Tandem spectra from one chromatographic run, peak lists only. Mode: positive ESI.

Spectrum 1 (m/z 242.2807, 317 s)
[85.101,100], [223.172,95], [184.961,51], [219.132,51], [219.030,46], [93.070,44], [117.072,39], [194.044,36], [218.041,33], [159.003,31], [102.092,26]

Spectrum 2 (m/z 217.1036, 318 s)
[217.104,100], [83.026,9], [190.956,9], [194.988,9], [181.115,8], [206.986,8], [149.938,7], [80.950,7], [135.091,6], [192.966,6]

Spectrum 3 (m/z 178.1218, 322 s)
[178.124,100], [119.048,46], [117.941,8], [149.063,7], [124.088,6], [153.935,6], [150.981,5], [149.104,5], [154.941,4], [152.103,4]

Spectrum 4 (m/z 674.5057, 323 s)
[674.509,100], [175.131,40], [657.493,40], [229.076,26], [292.231,25], [591.114,25], [454.150,21], [250.171,19], [290.872,19], [556.994,17], [278.023,17], [541.400,17], [309.238,16], [359.707,16], [194.149,15], [291.104,15], [658.477,15], [405.002,14], [639.114,14], [277.025,14], [407.295,14], [666.765,14], [672.027,13], [117.090,12], [176.095,12], [209.976,12], [315.293,12], [479.867,12]

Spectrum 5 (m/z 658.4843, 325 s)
[117.092,100], [175.132,79], [233.177,60], [99.078,23], [291.227,21], [176.128,11], [234.177,11], [118.099,11], [177.133,11], [658.483,10], [163.057,8], [313.200,8], [367.281,8], [524.381,8], [349.263,7], [286.054,7], [460.930,7], [138.022,7], [369.982,7], [552.979,7], [490.257,6], [617.195,6], [569.131,6], [637.023,6], [139.085,6], [290.982,6], [523.376,6], [634.966,6]

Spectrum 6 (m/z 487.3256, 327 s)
[487.326,100], [127.003,11], [443.980,11], [236.900,11], [413.056,10], [307.169,10], [124.011,9], [401.965,9], [180.065,9], [226.101,9], [96.050,8], [262.089,8], [381.026,8], [447.075,8], [293.859,7], [339.247,7], [419.183,7], [267.132,7], [444.195,7], [406.786,6], [485.123,6], [437.203,6], [332.181,5], [453.022,5]

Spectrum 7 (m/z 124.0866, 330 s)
[124.087,100], [115.965,5]

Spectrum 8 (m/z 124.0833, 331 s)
[124.085,100], [84.045,6], [99.947,6]

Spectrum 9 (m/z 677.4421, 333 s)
[677.441,100], [674.502,13], [675.190,9], [605.312,8], [675.564,8], [353.213,7], [497.489,7], [136.048,6], [415.267,6], [511.790,6], [179.132,5], [380.017,5], [463.111,5], [651.956,5], [638.967,5], [377.191,5], [513.014,5], [541.045,5], [638.720,5], [675.028,4], [471.026,4], [526.162,4], [532.811,4]

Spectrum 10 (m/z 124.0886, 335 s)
[124.087,100], [84.043,5]

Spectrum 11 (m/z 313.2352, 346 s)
[313.234,100], [293.211,11], [111.045,10], [147.083,8], [95.014,8], [264.898,7], [267.224,7], [93.068,7], [231.990,6], [285.082,6], [297.265,6], [225.193,6], [249.183,6], [273.118,6], [208.046,5], [259.213,5], [272.157,5], [226.949,5], [230.142,5], [298.002,5], [105.045,4], [183.133,4], [183.100,4], [258.924,4]

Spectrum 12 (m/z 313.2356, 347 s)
[313.237,100], [279.235,12], [142.957,10], [277.082,8], [255.089,8], [266.102,7], [97.099,7], [251.193,7], [256.084,6], [210.164,6], [267.225,6], [183.136,6], [151.015,5], [297.233,5], [141.966,5], [187.094,5], [261.078,5], [213.123,5], [113.024,5]

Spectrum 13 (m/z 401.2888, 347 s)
[401.287,100], [377.005,16], [318.700,15], [399.255,12], [357.990,10], [399.092,10], [180.069,9], [185.977,9], [269.974,9], [115.957,9], [203.960,9], [298.169,9], [367.001,8], [382.257,8], [334.820,8], [346.998,8], [363.173,8], [199.099,7], [212.995,7], [229.986,7], [393.962,7], [149.982,7], [202.894,7], [269.156,7], [244.918,6], [319.058,6], [380.847,6]

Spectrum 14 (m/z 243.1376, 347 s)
[127.152,100], [157.033,95], [128.019,40]

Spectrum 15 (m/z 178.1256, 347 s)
[178.122,100], [119.048,23], [91.055,7], [159.005,6], [159.084,5]

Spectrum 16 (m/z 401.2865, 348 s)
[401.288,100], [399.277,15], [366.990,13], [115.959,12], [356.997,11], [378.004,9], [143.017,7], [306.856,7], [351.964,7], [311.013,7], [399.237,7], [311.201,6], [167.018,6], [312.209,6], [381.119,6], [347.984,5], [365.331,5], [334.884,5], [379.015,5], [323.207,5], [370.833,5], [376.999,5], [387.460,5], [109.062,5], [289.255,5], [337.155,4], [385.295,4], [292.923,4]

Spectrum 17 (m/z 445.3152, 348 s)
[445.316,100], [443.305,15], [132.066,11], [219.120,10], [81.069,9], [159.006,9], [413.077,8], [101.061,8], [272.148,8], [240.949,7], [427.202,7], [123.113,6], [426.939,6], [393.958,6], [132.985,5], [420.038,5]

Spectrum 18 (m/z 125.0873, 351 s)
[125.085,100], [84.960,26], [83.061,20], [115.966,13], [120.980,12]

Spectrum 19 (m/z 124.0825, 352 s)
[84.959,100]

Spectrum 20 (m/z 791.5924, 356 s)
[791.597,100], [117.089,60], [175.130,38], [656.948,30], [781.645,28], [240.268,27], [161.008,25], [168.037,24], [86.098,23], [252.191,23], [459.052,23], [170.135,23], [489.144,23], [729.939,23], [215.164,22], [397.906,22], [173.114,21], [288.933,20], [372.170,19], [465.221,18], [691.145,18], [789.724,18], [273.170,16], [331.002,16], [466.357,16], [277.169,14], [521.890,14], [628.465,14]

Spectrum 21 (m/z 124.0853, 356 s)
[124.087,100], [84.047,9], [83.059,7], [117.960,6]

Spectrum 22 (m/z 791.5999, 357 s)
[117.089,100], [791.592,97], [774.562,29], [710.949,27], [789.038,27], [199.084,24], [773.569,24], [263.109,23], [198.116,21], [273.182,21], [349.271,21], [196.871,19], [265.984,19], [730.014,19], [246.948,18], [115.076,18], [437.196,18], [294.224,17], [168.040,16], [323.695,16], [355.978,16], [380.963,16], [770.967,16], [467.244,14], [766.083,14], [712.536,14], [715.556,14], [239.166,13]

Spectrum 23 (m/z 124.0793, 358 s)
[96.045,100]

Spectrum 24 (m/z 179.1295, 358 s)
[119.051,100], [177.069,35]

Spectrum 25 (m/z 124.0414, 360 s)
[90.946,100], [113.964,100], [106.066,67], [83.050,45], [115.960,43], [84.962,35]

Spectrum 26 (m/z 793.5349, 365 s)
[793.528,100], [790.597,19], [220.024,14], [634.281,12], [697.101,12], [376.998,11], [731.930,9], [198.994,9], [355.142,8], [465.702,8], [545.045,8], [501.053,8], [626.113,8], [713.427,8], [175.133,7], [517.304,7], [562.885,7], [727.929,7], [790.539,7], [248.920,7], [656.350,6], [231.032,6], [727.998,6], [356.239,5], [461.182,5]

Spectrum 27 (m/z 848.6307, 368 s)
[848.639,100], [117.074,30], [162.102,22], [611.399,22], [585.145,18], [163.016,17], [184.056,15], [230.984,15], [504.141,15], [519.207,15], [837.532,15], [808.911,14], [296.954,13], [453.259,13], [778.528,13], [666.010,12], [821.394,12], [455.315,11], [332.878,10]

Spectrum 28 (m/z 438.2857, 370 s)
[438.289,100], [435.751,12], [416.967,12], [335.320,12], [325.105,11], [217.970,10], [322.193,8], [189.041,8], [382.146,7], [365.245,6], [98.069,5]

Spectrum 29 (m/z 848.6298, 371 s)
[848.625,100], [117.091,27], [679.472,20], [101.094,15], [184.071,13], [428.898,13], [233.176,13], [621.397,13], [811.021,13], [142.949,12], [169.020,12], [607.152,12], [805.076,12], [820.681,11], [576.260,11], [765.075,11], [248.866,10], [367.275,10], [421.257,10], [507.082,10], [175.140,9], [368.260,8], [503.045,8]

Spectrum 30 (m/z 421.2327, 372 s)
[421.236,100], [321.145,26], [221.054,16], [191.178,10], [181.158,8], [292.002,8], [187.141,8], [188.924,8], [194.078,8], [135.115,7], [125.034,7], [321.244,7], [246.870,7], [330.098,7], [404.020,6], [194.176,5]

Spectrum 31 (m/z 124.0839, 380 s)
[124.086,100], [108.045,4], [113.964,3]

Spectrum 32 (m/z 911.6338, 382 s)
[911.632,100], [118.099,6], [606.794,6], [908.669,5], [907.674,5], [171.043,4], [376.946,4], [827.441,4], [489.286,4], [525.027,4], [909.669,4], [458.162,4], [908.453,4], [604.257,4], [902.454,4], [328.832,3], [513.343,3], [521.756,3], [474.151,3], [528.244,3], [909.554,3], [257.876,3], [740.488,3], [908.619,3], [738.501,3], [291.215,3], [210.979,3], [345.848,3]

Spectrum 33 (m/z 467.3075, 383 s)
[467.311,100], [175.135,9], [210.109,8], [115.076,7], [353.210,7], [192.037,6], [306.938,6], [409.182,5], [271.204,5], [457.831,5], [447.365,4], [233.170,4], [153.022,4], [316.935,4], [380.241,4], [383.122,4]

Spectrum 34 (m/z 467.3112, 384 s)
[467.309,100], [456.307,12], [157.084,6], [186.134,6], [117.084,5], [175.129,5], [286.046,5], [164.935,5], [173.067,5], [448.421,5], [227.193,4], [409.151,4], [129.004,4], [243.759,4], [112.074,4], [176.998,4], [429.258,4], [429.302,3], [465.276,3], [278.850,3]

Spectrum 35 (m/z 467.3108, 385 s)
[467.310,100], [190.168,14], [227.201,13], [319.223,12], [465.313,12], [344.781,10], [199.098,10], [115.075,9], [180.103,9], [320.893,9], [412.096,9], [315.122,8], [80.944,8], [113.131,8], [168.033,8], [223.063,8], [236.939,8], [186.910,8], [465.194,8], [366.132,7], [147.048,7], [194.001,7], [175.132,7], [210.985,7], [399.243,7], [187.941,6], [369.171,6], [465.280,6]

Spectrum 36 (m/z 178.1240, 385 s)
[178.123,100], [119.050,18], [119.037,13], [81.070,10], [137.110,10], [149.057,8], [162.106,7], [149.089,5]

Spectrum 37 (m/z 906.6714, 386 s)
[906.680,100], [117.090,35], [362.198,29], [523.390,28], [221.092,27], [410.753,21], [494.756,21], [175.133,20], [664.820,20], [198.122,19], [363.230,19], [904.548,19], [185.116,19], [357.206,18], [467.094,18], [176.136,17], [621.244,16], [737.472,16], [744.922,16], [899.313,16], [115.962,16], [341.204,16], [796.578,16], [904.687,16], [381.195,15], [429.159,14], [652.790,14], [728.085,14]

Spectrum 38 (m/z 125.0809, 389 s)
[125.077,100], [107.060,21], [102.946,19]

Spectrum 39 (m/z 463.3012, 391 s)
[463.304,100], [177.016,9], [321.254,9], [164.932,9], [193.066,9], [460.265,8], [177.162,7], [251.742,7], [445.310,7], [461.087,7], [121.065,6], [124.074,6], [345.237,6], [232.077,5], [251.925,5], [282.859,5], [417.159,4]

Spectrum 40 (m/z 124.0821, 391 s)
[83.052,100], [78.034,89], [84.045,81]

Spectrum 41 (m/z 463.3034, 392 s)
[463.306,100], [347.235,11], [117.089,10], [439.195,10], [145.103,9], [388.233,9], [202.110,9], [262.190,8], [283.176,8], [427.091,8], [225.057,7], [337.138,7], [353.960,7], [413.205,7], [279.137,7], [443.206,7], [407.244,7], [141.084,6], [336.871,6], [373.188,6], [377.109,6], [403.165,6], [401.339,5]

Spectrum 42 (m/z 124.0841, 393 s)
[124.087,100], [78.033,3]

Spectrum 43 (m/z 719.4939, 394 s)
[719.490,100], [237.923,8], [321.239,7], [401.218,7], [411.195,7], [199.119,7], [624.373,7], [484.303,7], [345.208,6], [306.947,6], [437.197,6], [717.560,6], [354.914,6], [633.291,6], [523.310,5], [393.196,5], [395.152,5], [474.215,5], [677.450,5], [358.948,5], [389.206,5], [676.984,5], [687.331,5]

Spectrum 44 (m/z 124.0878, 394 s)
[124.087,100], [113.962,3]

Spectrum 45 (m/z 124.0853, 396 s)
[124.086,100], [106.070,4]

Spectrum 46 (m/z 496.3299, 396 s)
[496.331,100], [117.092,11], [494.316,7], [494.278,7], [229.077,6], [403.253,5], [449.803,5], [469.769,5], [145.098,5], [493.449,5], [135.106,5], [215.148,5], [193.147,5], [234.179,5], [263.160,5], [493.306,5], [493.497,4], [238.109,4], [459.201,4], [121.101,4], [186.124,4], [355.188,4], [374.199,4], [143.103,4], [289.945,4], [461.361,4], [290.966,4], [453.228,4]

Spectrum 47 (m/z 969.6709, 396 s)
[969.676,100], [966.728,6], [293.225,5], [767.459,4], [833.327,4], [203.108,4], [948.690,4], [891.737,4], [213.108,3], [407.143,3], [967.863,3], [175.136,3], [965.688,3], [346.247,3], [929.030,3], [603.360,3], [622.800,3], [964.306,3], [438.978,3], [882.989,3], [626.962,2], [735.413,2]

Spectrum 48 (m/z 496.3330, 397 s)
[496.332,100], [333.187,10], [350.309,8], [176.138,8], [475.411,7], [217.020,6], [117.092,6], [485.337,6], [273.159,6], [389.257,6], [456.330,6], [186.126,6], [320.219,5], [240.975,5], [264.089,4], [199.029,4], [429.287,4], [437.212,4], [425.323,4], [487.786,4]

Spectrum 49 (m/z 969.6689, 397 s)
[969.674,100], [965.704,6], [966.720,6], [293.255,6], [358.992,4], [925.510,4], [496.336,4], [379.316,4], [105.071,3], [831.922,3], [896.398,3], [565.359,3], [184.971,3], [885.033,3], [715.134,3], [509.134,3], [568.072,3], [604.158,2], [769.590,2], [951.194,2], [951.750,2], [688.930,2], [792.634,2], [589.056,2], [636.883,2], [789.227,2], [815.774,2]

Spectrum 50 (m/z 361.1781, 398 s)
[361.180,100], [359.267,14], [323.243,9], [77.005,8], [328.275,8], [176.030,8], [245.992,8], [251.238,8], [341.246,7], [81.070,6], [189.083,6], [235.116,6], [236.063,6], [319.231,6], [359.220,6], [138.985,5]

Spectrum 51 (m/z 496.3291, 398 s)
[496.331,100], [81.032,15], [389.261,11], [158.073,11], [368.249,9], [168.944,8], [293.108,8], [454.524,8], [117.091,7], [487.315,7], [494.577,7], [123.079,7], [493.348,7], [171.140,7], [213.110,7], [300.987,7], [350.273,7], [259.930,6], [448.292,5]

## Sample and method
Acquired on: maXis
Study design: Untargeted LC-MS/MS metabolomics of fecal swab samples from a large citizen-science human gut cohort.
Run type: blank
Project: AmericanGut3K dataset
Tags: Fecal
MassIVE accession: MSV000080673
